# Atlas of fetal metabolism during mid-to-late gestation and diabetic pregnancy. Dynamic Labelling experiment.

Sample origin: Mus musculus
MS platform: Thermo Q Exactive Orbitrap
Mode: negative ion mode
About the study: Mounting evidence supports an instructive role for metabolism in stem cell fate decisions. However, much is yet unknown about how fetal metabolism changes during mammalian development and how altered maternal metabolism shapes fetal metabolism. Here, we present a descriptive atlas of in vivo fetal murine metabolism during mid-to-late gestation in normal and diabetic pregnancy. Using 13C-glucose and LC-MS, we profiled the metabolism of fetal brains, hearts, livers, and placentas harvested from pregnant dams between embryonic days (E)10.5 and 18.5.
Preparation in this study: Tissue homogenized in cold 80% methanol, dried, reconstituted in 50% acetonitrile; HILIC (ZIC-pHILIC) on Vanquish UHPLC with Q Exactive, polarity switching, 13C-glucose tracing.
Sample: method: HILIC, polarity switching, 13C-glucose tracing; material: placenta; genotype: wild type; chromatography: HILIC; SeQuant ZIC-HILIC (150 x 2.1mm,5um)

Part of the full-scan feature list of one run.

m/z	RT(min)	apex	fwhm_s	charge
304.954	6.75	3.3e5	15	-
756.020	6.75	3.0e5	15	1
322.926	6.75	2.6e5	15	-
125.034	6.75	2.4e5	31	-
223.009	6.75	2.3e5	15	-
700.054	6.75	2.2e5	15	1
458.840	6.75	2.0e5	15	-
324.092	6.81	1.7e7	12	1
286.059	6.81	4.8e6	12	1
362.048	6.81	3.0e6	12	1
116.034	6.81	1.9e6	12	-
292.079	6.81	1.6e6	12	-
166.016	6.81	1.2e6	12	-
242.006	6.81	8.7e5	12	-
236.076	6.81	8.6e5	12	-
91.049	6.81	7.0e5	22	-
279.962	6.81	5.1e5	12	-
203.972	6.81	4.4e5	12	-
289.069	6.81	3.7e5	9	-
186.039	6.81	3.7e5	12	-
233.983	6.81	3.3e5	12	-
121.039	6.81	3.0e5	19	-
306.082	6.81	2.5e5	12	-
108.011	6.86	1.6e6	28	-
161.044	6.86	4.3e5	16	-
188.055	6.91	9.3e5	12	-
306.075	6.91	4.2e5	16	-
92.033	6.91	2.0e5	43	-
377.878	6.96	3.1e5	15	-
412.029	6.96	2.0e5	15	-
146.044	7.01	3.4e7	12	1
184.000	7.01	1.3e7	12	1
128.034	7.01	8.3e6	12	1
88.039	7.01	7.4e6	18	1
102.054	7.01	5.0e6	12	-
239.967	7.01	1.8e6	12	1
168.026	7.01	1.3e6	12	1
321.912	7.01	1.2e6	15	1
103.058	7.01	8.7e5	12	-
223.992	7.01	3.5e5	15	-
305.938	7.01	3.4e5	15	-
441.102	7.01	2.6e5	12	-
403.146	7.01	2.5e5	9	-
104.061	7.01	2.4e5	12	-
94.979	7.07	2.0e6	100	-
325.123	7.07	4.4e5	28	1
315.070	7.07	4.2e5	12	-
353.025	7.07	3.4e5	12	-
314.086	7.07	2.0e5	12	-
171.005	7.11	9.8e6	21	1
256.094	7.11	2.3e6	21	1
197.020	7.11	1.9e6	21	1
318.094	7.11	1.9e6	21	1
208.961	7.11	1.4e6	21	1
223.983	7.11	9.4e5	18	-
367.103	7.11	8.6e5	27	1
305.929	7.11	8.2e5	18	-
387.163	7.11	6.7e5	15	-
242.078	7.11	4.8e5	18	-
113.023	7.11	4.3e5	40	-
226.047	7.11	4.0e5	21	-
267.973	7.11	3.4e5	18	-
289.955	7.11	2.9e5	15	-
230.017	7.11	2.7e5	21	-
208.009	7.11	2.5e5	18	-
267.071	7.11	2.5e5	18	-
190.950	7.11	2.4e5	21	-
246.917	7.11	2.4e5	21	-
288.074	7.11	2.4e5	25	-
192.987	7.11	2.3e5	18	-
366.107	7.11	2.2e5	27	-
234.976	7.11	2.1e5	21	-
215.031	7.11	2.1e5	31	1
340.030	7.11	2.1e5	15	-
71.012	7.11	2.0e5	40	-
88.039	7.17	8.0e6	15	1
168.016	7.17	4.8e6	21	1
130.061	7.17	3.6e6	18	1
125.016	7.17	3.2e6	18	1
110.984	7.17	2.3e6	12	-
78.958	7.17	2.2e6	15	-
98.005	7.17	8.7e5	18	-
152.042	7.17	6.5e5	18	-
299.086	7.17	6.3e5	15	-
373.123	7.17	6.2e5	27	1
191.018	7.17	5.5e5	53	1
179.054	7.17	5.2e5	40	1
87.007	7.17	4.9e5	34	-
152.994	7.17	3.7e5	18	-
228.080	7.17	3.5e5	18	-
310.124	7.17	3.0e5	15	1
148.939	7.17	2.8e5	12	-
185.075	7.17	2.2e5	37	-
337.042	7.17	2.1e5	15	-
370.113	7.17	2.0e5	27	1
112.050	7.22	3.4e5	21	-
206.962	7.22	3.1e5	18	-
169.984	7.26	3.6e6	15	1
160.060	7.26	6.3e5	15	-
284.097	7.26	3.3e5	27	1
307.897	7.26	3.1e5	15	-
247.038	7.26	3.0e5	12	-
198.016	7.26	2.1e5	15	-
132.029	7.31	1.2e7	15	1
104.034	7.31	2.5e6	34	1
115.002	7.31	7.5e5	12	1
211.995	7.31	5.7e5	12	-
154.010	7.31	5.7e5	15	-
225.951	7.31	5.1e5	15	1
114.018	7.31	4.6e5	12	1
122.984	7.31	3.2e5	34	-
188.055	7.31	2.9e5	12	-
272.053	7.31	2.1e5	12	-
134.924	7.31	2.1e5	31	-
275.980	7.31	2.1e5	25	-
135.039	7.31	2.1e5	12	-
209.977	7.31	2.0e5	12	-
174.039	7.37	7.1e6	15	1
96.968	7.37	2.7e6	15	-
102.054	7.37	2.0e6	16	1
147.048	7.37	1.8e6	16	-
148.051	7.37	1.5e6	16	-
130.049	7.37	7.2e5	15	-
185.003	7.37	5.3e5	12	-
130.040	7.37	3.0e5	16	-
214.047	7.42	5.8e6	31	1
273.037	7.42	3.2e6	16	1
168.026	7.42	7.1e5	16	-
252.003	7.42	5.9e5	31	1
310.992	7.42	3.3e5	13	-
298.022	7.42	2.9e5	16	-
112.039	7.47	7.0e5	16	1
78.958	7.52	1.5e6	13	-
300.047	7.52	1.0e6	13	-
110.984	7.52	9.9e5	13	-
96.968	7.58	2.8e6	19	-
182.057	7.58	1.7e6	31	1
244.058	7.58	4.4e5	31	1
74.023	7.58	4.1e5	25	-
94.979	7.63	1.9e6	16	-
133.032	7.63	1.1e6	13	-
134.035	7.63	7.1e5	10	-
154.010	7.63	4.9e5	13	-
174.039	7.68	3.7e6	13	1
171.005	7.68	1.5e6	16	1
334.124	7.68	9.5e5	26	1
130.049	7.68	4.2e5	13	-
274.103	7.68	3.7e5	23	1
174.087	7.74	5.0e5	23	1
558.061	7.74	4.7e5	24	1
236.076	7.74	3.0e5	26	-
487.098	7.79	2.6e6	23	1
428.024	7.79	2.5e6	23	1
166.028	7.79	1.7e6	17	1
131.081	7.79	1.2e6	20	1
429.056	7.79	3.1e5	23	-
525.053	7.79	2.6e5	13	-
204.912	7.79	2.5e5	98	-
323.027	7.85	3.4e6	27	1
117.018	7.85	1.8e6	13	1
193.034	7.90	7.8e5	27	1
210.027	7.90	7.3e5	24	1
280.103	7.90	2.6e5	24	1
116.045	7.90	2.5e5	14	-
644.027	7.96	4.2e5	17	1
606.071	8.02	1.0e7	24	1
302.532	8.02	3.3e6	20	2
94.979	8.02	2.1e6	64	-
628.053	8.02	5.3e5	20	1
243.026	8.02	4.1e5	27	1
612.091	8.02	4.0e5	24	1
111.018	8.02	3.9e5	27	-
563.066	8.02	3.7e5	20	1
494.045	8.02	3.6e5	27	1
290.087	8.02	2.5e5	24	1
145.013	8.02	2.4e5	14	1
147.028	8.07	3.5e6	14	1
613.137	8.07	1.7e6	24	1
129.018	8.07	1.6e6	14	1
177.966	8.07	3.0e5	23	-
482.126	8.13	2.9e5	17	1
318.985	8.13	2.6e5	17	-
219.061	8.13	2.2e5	13	-
426.020	8.19	1.0e7	20	1
346.054	8.19	8.6e5	23	1
303.011	8.19	6.2e5	23	1
448.002	8.19	3.3e5	20	1
133.013	8.19	2.7e5	10	-
333.058	8.24	2.2e6	16	1
281.030	8.24	8.0e5	23	-
134.046	8.24	7.3e5	23	1
161.992	8.24	4.7e5	23	-
140.010	8.30	2.4e7	23	1
237.987	8.30	1.4e6	13	-
259.969	8.30	8.6e5	16	-
314.017	8.30	7.1e5	16	1
122.905	8.30	4.0e5	30	-
219.977	8.30	4.0e5	16	-
229.010	8.35	9.3e5	27	1
322.043	8.35	8.1e5	27	1
347.038	8.35	6.5e5	20	1
133.013	8.41	3.1e7	13	1
78.957	8.41	7.6e6	30	-
115.002	8.41	7.3e6	13	1
136.023	8.41	9.7e5	10	1
275.020	8.41	3.7e5	10	1
71.012	8.41	2.4e5	30	-
189.050	8.41	2.0e5	23	1
274.140	8.46	8.4e5	20	1
560.137	8.46	5.9e5	23	1
230.995	8.46	2.3e5	20	-
194.945	8.52	1.5e6	14	-
176.934	8.52	1.4e6	27	-
216.927	8.52	6.6e5	20	-
423.020	8.52	5.9e5	10	-
314.904	8.52	3.9e5	14	-
118.950	8.52	3.3e5	33	-
198.916	8.52	3.0e5	30	-
292.922	8.52	2.6e5	14	-
279.565	8.52	2.1e5	23	2
336.886	8.52	2.0e5	23	-
445.051	8.58	1.5e6	20	1
207.013	8.58	1.3e6	14	1
124.006	8.58	7.3e5	14	-
195.991	8.58	4.5e5	14	-
152.001	8.58	3.3e5	14	-
349.020	8.58	2.3e5	20	1
259.021	8.63	1.7e6	30	1
629.132	8.63	7.7e5	20	1
265.041	8.63	3.1e5	27	-
262.031	8.63	2.9e5	30	1
240.546	8.69	4.4e5	17	2
292.042	8.69	2.4e5	20	-
482.100	8.74	2.8e6	20	1
289.032	8.74	1.1e6	24	1
321.062	8.74	3.4e5	13	-
504.082	8.74	2.0e5	20	1
135.028	8.80	1.0e7	17	1
179.055	8.80	9.0e6	17	1
161.044	8.80	1.4e6	20	1
241.011	8.80	1.3e6	23	-
359.118	8.80	4.4e5	13	-
201.037	8.80	2.7e5	17	-
367.103	8.80	2.4e5	13	-
601.136	8.80	2.3e5	27	1
277.032	8.80	2.2e5	13	-
341.107	8.86	4.7e5	24	1
503.159	8.86	4.5e5	24	1
230.995	8.86	2.4e5	14	-
383.118	8.86	2.2e5	27	1
215.031	8.86	1.9e5	17	-
565.045	8.91	4.3e6	21	1
571.065	8.91	9.0e5	21	1
568.055	8.91	8.1e5	21	1
282.019	8.91	6.4e5	21	2
587.027	8.91	2.9e5	21	1
296.007	8.97	4.4e5	34	1
132.029	8.97	3.9e5	24	1
425.079	9.03	2.1e6	17	1
362.049	9.08	3.1e6	21	1
254.980	9.14	7.5e5	14	1
259.021	9.20	3.0e6	21	1
265.041	9.20	4.1e5	21	-
241.058	9.20	3.7e5	31	1
262.031	9.20	3.5e5	21	1
78.958	9.26	9.0e5	35	-
505.986	9.32	5.5e6	21	1
402.993	9.32	2.4e6	21	1
426.020	9.32	1.4e6	21	1
527.968	9.32	5.3e5	21	1
275.087	9.32	4.5e5	21	1
549.950	9.32	2.1e5	17	1
146.044	9.37	1.3e6	21	1
128.034	9.37	3.0e5	25	1
102.055	9.37	2.0e5	25	-
665.212	9.43	1.3e6	25	1
172.956	9.54	4.1e5	21	-
154.946	9.54	2.9e5	21	-
742.065	9.54	2.0e5	21	1
96.959	9.60	6.5e5	11	-
88.986	9.67	6.1e5	21	-
402.009	9.67	5.7e5	21	1
187.994	9.72	3.5e5	20	-
282.952	9.72	3.3e5	10	-
288.948	9.72	2.7e5	24	-
303.082	9.72	2.6e5	20	1
184.984	9.78	1.6e6	20	1
226.940	9.78	2.3e5	16	-
611.142	9.83	1.9e7	13	1
305.067	9.83	6.9e6	13	2
94.979	9.83	2.3e6	62	-
633.123	9.83	1.5e6	13	1
709.109	9.83	8.9e5	20	1
588.072	9.83	5.9e5	16	1
289.066	9.83	5.9e5	17	1
271.056	9.83	5.7e5	17	1
306.066	9.83	4.4e5	16	2
655.105	9.83	4.3e5	13	1
272.088	9.83	3.9e5	16	1
731.091	9.83	3.4e5	20	1
304.059	9.83	2.5e5	13	-
293.533	9.83	2.2e5	16	2
753.073	9.83	2.2e5	20	1
640.137	9.88	1.1e6	13	1
827.264	9.88	4.6e5	20	1
554.120	9.88	2.9e5	16	1
170.995	9.88	2.3e5	109	-
216.908	9.94	1.2e6	23	-
194.926	9.94	1.1e6	10	-
118.940	9.94	1.1e6	27	-
174.936	9.94	1.0e6	10	-
98.954	9.94	9.7e5	23	-
252.913	9.94	7.7e5	10	-
158.933	9.94	2.2e5	27	-
261.072	10.00	4.1e5	13	-
353.003	10.00	2.2e5	17	-
154.946	10.16	4.7e5	34	-
162.959	10.16	2.1e5	17	-
172.956	10.22	6.5e5	34	-
604.067	10.34	1.3e6	17	1
301.530	10.34	4.2e5	17	2
610.087	10.34	2.5e5	17	1
607.077	10.34	2.2e5	17	1
442.015	10.39	1.2e6	18	1
482.959	10.39	9.2e5	17	1
402.993	10.39	2.2e5	17	-
116.927	10.45	7.6e5	24	-
129.018	10.57	5.6e5	31	-
535.082	10.57	4.4e5	14	2
111.007	10.62	4.1e6	17	-
194.028	10.62	1.0e6	17	-
173.008	10.62	6.1e5	23	1
195.032	10.62	3.2e5	17	1
294.992	10.62	3.0e5	17	1
234.982	10.62	3.0e5	17	1
191.018	10.68	2.1e7	17	1
112.011	10.68	1.1e6	17	-
113.014	10.68	6.0e5	17	-
87.007	10.68	4.7e5	17	-
481.975	10.68	3.0e5	17	1
213.000	10.68	2.2e5	17	1
338.987	10.78	9.7e5	16	1
341.997	10.78	2.0e5	16	1
264.951	10.90	2.6e5	23	1
201.134	11.06	2.1e5	20	1
116.927	11.34	2.8e6	47	-
194.904	11.34	2.5e6	47	-
195.904	11.34	4.0e5	47	1
272.882	11.34	3.8e5	47	-
117.927	11.34	2.9e5	44	-
579.024	11.34	2.1e5	18	1
521.981	11.40	5.8e5	18	1
94.979	11.81	2.3e6	24	-
117.927	11.81	2.1e5	68	-
94.979	11.97	2.4e6	34	-
323.144	12.20	4.2e5	24	1
159.112	12.31	3.0e5	20	1
228.930	12.43	4.3e5	132	-
162.959	12.49	3.2e5	159	-
188.938	12.49	2.2e5	433	-
320.061	12.66	1.4e6	14	1
302.050	12.66	1.2e6	14	1
342.042	12.66	4.3e5	17	1
240.050	12.66	3.8e5	14	1
364.025	12.66	2.4e5	14	-
216.050	12.66	2.2e5	14	-
145.097	12.93	9.2e6	20	1
313.184	12.93	1.5e6	23	1
185.089	12.93	3.3e5	29	1
319.062	12.93	2.5e5	16	-
291.054	12.93	2.4e5	23	1
357.025	12.93	2.0e5	26	1
94.979	13.26	2.4e6	20	-
235.077	13.53	2.2e5	23	1
173.103	13.59	4.0e6	26	1
131.081	13.59	1.5e6	23	1
154.946	13.59	6.2e5	393	-
195.085	13.59	5.3e5	26	1
178.058	13.59	3.6e5	20	1
172.956	13.64	8.5e5	420	-
94.979	13.75	2.5e6	20	-
94.979	13.92	2.4e6	10	-
162.959	14.20	2.9e5	204	-
187.119	14.53	9.7e5	20	1
94.979	14.64	2.5e6	47	-
94.991	14.70	5.5e5	126	-
94.979	15.88	2.4e6	37	-
94.979	16.28	2.4e6	24	-
94.979	16.50	2.4e6	37	-
94.991	17.22	1.2e6	151	-
94.979	17.88	2.5e6	83	-
94.991	17.94	1.3e6	43	-
94.991	18.32	1.4e6	26	-
94.979	18.76	2.4e6	39	-
94.991	19.09	1.5e6	43	-
94.979	19.15	2.4e6	30	-
94.991	19.25	1.6e6	16	-
94.991	19.53	1.6e6	23	-
94.979	19.80	2.4e6	56	-
94.991	20.02	1.6e6	39	-
